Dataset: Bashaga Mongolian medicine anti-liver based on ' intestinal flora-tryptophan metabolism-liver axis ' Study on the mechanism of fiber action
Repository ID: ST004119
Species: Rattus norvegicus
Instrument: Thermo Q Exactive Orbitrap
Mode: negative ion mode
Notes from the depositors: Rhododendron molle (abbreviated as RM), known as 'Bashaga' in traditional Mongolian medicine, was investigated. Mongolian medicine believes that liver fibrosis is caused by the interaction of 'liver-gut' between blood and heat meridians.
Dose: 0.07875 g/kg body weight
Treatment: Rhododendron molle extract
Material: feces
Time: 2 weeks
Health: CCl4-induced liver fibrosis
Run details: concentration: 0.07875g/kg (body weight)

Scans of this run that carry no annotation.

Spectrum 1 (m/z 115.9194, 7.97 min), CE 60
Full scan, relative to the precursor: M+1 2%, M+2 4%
> [99.9244] 999
> [100.9245] 29
> [115.9194] 93

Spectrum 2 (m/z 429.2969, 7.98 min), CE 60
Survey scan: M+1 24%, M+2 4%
> [72.0439] 145
> [74.0235] 179
> [81.9172] 137
> [87.0549] 999
> [97.0393] 143
> [99.0548] 490
> [134.1281] 140
> [173.1859] 162
> [181.7794] 117
> [264.3263] 130
> [335.8675] 145

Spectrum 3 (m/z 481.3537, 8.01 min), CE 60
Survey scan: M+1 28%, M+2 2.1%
> [67.0200] 771
> [86.0085] 999
> [160.9026] 975
> [350.2192] 921

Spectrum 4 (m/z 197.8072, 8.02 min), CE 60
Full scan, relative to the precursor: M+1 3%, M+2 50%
> [61.9869] 999
> [160.8410] 47
> [162.8381] 256
> [170.9927] 27
> [195.8093] 25

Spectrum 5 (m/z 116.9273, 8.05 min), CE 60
> [99.9244] 999
> [100.9245] 108
> [116.9272] 134

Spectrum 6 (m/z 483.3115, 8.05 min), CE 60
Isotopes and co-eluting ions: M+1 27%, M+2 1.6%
> [68.9658] 840
> [71.9649] 799
> [109.1134] 889
> [139.0712] 962
> [317.7396] 999

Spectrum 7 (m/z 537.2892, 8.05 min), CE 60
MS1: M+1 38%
> [79.9560] 191
> [80.9636] 53
> [95.9507] 161
> [96.9587] 999

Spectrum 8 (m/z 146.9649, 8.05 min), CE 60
> [61.9869] 999
> [87.9240] 27

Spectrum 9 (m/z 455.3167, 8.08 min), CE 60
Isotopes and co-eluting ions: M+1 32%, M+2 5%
> [74.0925] 138
> [81.0329] 183
> [83.0486] 592
> [186.0833] 147
> [296.1169] 170
> [316.2854] 172
> [417.0311] 175
> [455.3155] 999

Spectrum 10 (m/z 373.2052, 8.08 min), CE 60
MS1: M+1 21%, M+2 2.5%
> [79.9559] 999

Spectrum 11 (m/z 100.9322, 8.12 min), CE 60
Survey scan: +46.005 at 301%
> [54.9002] 151
> [59.8979] 128
> [100.9320] 999

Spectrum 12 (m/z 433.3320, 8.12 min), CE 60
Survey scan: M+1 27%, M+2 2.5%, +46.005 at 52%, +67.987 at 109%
> [80.0314] 933
> [82.9088] 802
> [169.8223] 854
> [311.8633] 999

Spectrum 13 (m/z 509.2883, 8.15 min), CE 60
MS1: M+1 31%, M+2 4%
> [78.0211] 28
> [78.8737] 30
> [78.9575] 999
> [96.9586] 67
> [96.9689] 36
> [152.9944] 50

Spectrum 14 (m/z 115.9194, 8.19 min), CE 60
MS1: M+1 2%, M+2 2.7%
> [99.9244] 999
> [100.9244] 34
> [115.9193] 93

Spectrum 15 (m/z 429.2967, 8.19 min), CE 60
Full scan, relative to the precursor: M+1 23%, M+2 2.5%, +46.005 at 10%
> [61.9869] 271
> [67.8874] 235
> [72.0437] 318
> [87.0549] 999
> [99.0551] 601
> [114.9288] 234
> [152.8035] 246
> [156.1834] 249
> [409.3481] 260

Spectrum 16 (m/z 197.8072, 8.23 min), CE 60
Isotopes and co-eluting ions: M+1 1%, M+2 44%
> [53.0571] 26
> [61.9869] 999
> [158.1231] 27
> [160.8410] 147
> [162.8382] 307

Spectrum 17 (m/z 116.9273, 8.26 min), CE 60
> [99.9244] 999
> [100.9245] 106
> [116.9272] 132

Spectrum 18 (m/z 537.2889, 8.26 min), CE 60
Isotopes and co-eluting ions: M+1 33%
> [55.0524] 20
> [61.9869] 28
> [62.0397] 22
> [78.9572] 26
> [79.9559] 217
> [95.9506] 112
> [96.9586] 999
> [166.1700] 24
> [407.8220] 25
> [419.3305] 26

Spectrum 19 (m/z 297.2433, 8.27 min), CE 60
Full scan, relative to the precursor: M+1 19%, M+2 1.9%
> [50.6938] 224
> [60.7568] 217
> [66.2361] 239
> [69.0843] 226
> [74.6866] 267
> [80.1539] 255
> [85.9420] 262
> [91.2252] 193
> [92.3415] 999
> [112.2546] 295
> [130.2267] 250
> [297.2429] 615

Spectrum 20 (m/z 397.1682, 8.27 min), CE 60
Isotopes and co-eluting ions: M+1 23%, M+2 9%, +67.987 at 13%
> [68.0995] 53
> [82.0268] 67
> [82.8861] 57
> [99.9244] 999
> [100.9245] 95
> [115.9195] 120
> [116.9272] 890
> [190.1441] 65
> [283.1863] 77

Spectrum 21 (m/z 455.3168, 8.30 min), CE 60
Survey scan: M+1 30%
> [50.4573] 274
> [56.6134] 244
> [65.4331] 283
> [77.1256] 261
> [84.6272] 283
> [92.3402] 999
> [92.3456] 519
> [98.1183] 320
> [212.4163] 339
> [455.3137] 583

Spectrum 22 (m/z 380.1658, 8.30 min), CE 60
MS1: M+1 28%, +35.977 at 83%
> [96.9583] 143
> [99.9242] 999
> [163.1164] 104
> [188.8300] 108
> [283.1280] 108

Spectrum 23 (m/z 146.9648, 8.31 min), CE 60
> [61.9869] 999

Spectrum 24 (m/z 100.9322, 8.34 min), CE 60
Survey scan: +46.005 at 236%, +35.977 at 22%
> [53.9700] 109
> [100.9319] 999

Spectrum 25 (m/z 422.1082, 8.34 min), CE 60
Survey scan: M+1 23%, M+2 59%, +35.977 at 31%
> [61.9868] 531
> [65.9187] 80
> [73.0695] 70
> [125.8719] 999
> [126.8796] 393
> [139.8877] 165
> [157.8619] 139
> [299.1117] 91
> [412.3417] 116

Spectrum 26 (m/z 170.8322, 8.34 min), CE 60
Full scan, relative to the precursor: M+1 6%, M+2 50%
> [58.2570] 183
> [61.9868] 316
> [76.4797] 246
> [78.3847] 231
> [80.3885] 232
> [95.5023] 294
> [99.9242] 999
> [100.1456] 223
> [138.8302] 235

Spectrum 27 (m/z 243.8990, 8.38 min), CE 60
> [61.9869] 999
> [92.3439] 23

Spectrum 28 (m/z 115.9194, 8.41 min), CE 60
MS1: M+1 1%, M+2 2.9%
> [99.9244] 999
> [100.9245] 39
> [115.9193] 93

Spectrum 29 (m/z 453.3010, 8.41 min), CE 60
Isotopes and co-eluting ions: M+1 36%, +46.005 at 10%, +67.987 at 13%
> [60.0800] 789
> [61.9869] 999
> [142.1000] 972
> [241.8274] 916

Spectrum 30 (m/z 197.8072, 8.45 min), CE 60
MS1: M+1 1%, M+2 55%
> [61.9869] 999
> [73.9675] 38
> [160.8416] 83
> [162.8382] 438

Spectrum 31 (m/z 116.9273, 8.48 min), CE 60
> [99.9244] 999
> [100.9245] 118
> [116.9272] 135

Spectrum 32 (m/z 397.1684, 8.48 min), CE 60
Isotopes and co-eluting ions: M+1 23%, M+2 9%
> [53.0026] 44
> [71.0378] 40
> [99.9243] 999
> [100.9245] 61
> [100.9317] 41
> [102.9890] 48
> [115.9192] 178
> [116.9271] 719
> [181.8742] 46
> [203.1729] 48

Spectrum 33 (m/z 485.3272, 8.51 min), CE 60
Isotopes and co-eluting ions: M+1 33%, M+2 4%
> [70.9362] 718
> [115.0077] 760
> [139.1357] 813
> [316.8867] 804
> [485.3206] 999

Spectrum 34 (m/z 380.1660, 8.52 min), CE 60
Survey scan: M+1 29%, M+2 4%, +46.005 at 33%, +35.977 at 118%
> [56.9294] 55
> [99.9244] 999
> [194.7957] 73
> [231.0980] 61

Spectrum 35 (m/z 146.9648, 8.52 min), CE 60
> [61.9869] 999
> [87.9238] 25

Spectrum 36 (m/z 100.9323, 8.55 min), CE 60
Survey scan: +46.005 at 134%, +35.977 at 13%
> [99.9244] 999
> [100.9245] 79
> [100.9319] 47
> [100.9592] 34
> [100.9659] 6

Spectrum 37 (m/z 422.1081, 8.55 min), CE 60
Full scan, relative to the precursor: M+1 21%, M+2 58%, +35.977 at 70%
> [57.0001] 61
> [57.0426] 66
> [69.9985] 67
> [81.0260] 73
> [125.8720] 999
> [126.8794] 697
> [157.8622] 169
> [187.0168] 88

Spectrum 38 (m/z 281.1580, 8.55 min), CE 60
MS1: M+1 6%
> [70.8804] 776
> [121.1212] 999
> [157.1842] 745
> [225.1404] 882
> [276.2989] 922

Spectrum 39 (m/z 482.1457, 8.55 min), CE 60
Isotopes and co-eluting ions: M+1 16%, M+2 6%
> [55.9005] 173
> [61.9867] 411
> [99.9242] 999
> [115.9194] 199
> [116.9271] 911
> [360.4256] 217
> [390.1186] 212

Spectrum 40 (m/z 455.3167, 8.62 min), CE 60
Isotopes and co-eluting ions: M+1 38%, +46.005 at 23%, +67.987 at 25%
> [66.0902] 569
> [67.9281] 599
> [72.9523] 628
> [75.0322] 633
> [78.9571] 999
> [294.0931] 639
> [300.9958] 824
> [307.7197] 869
> [332.7645] 608
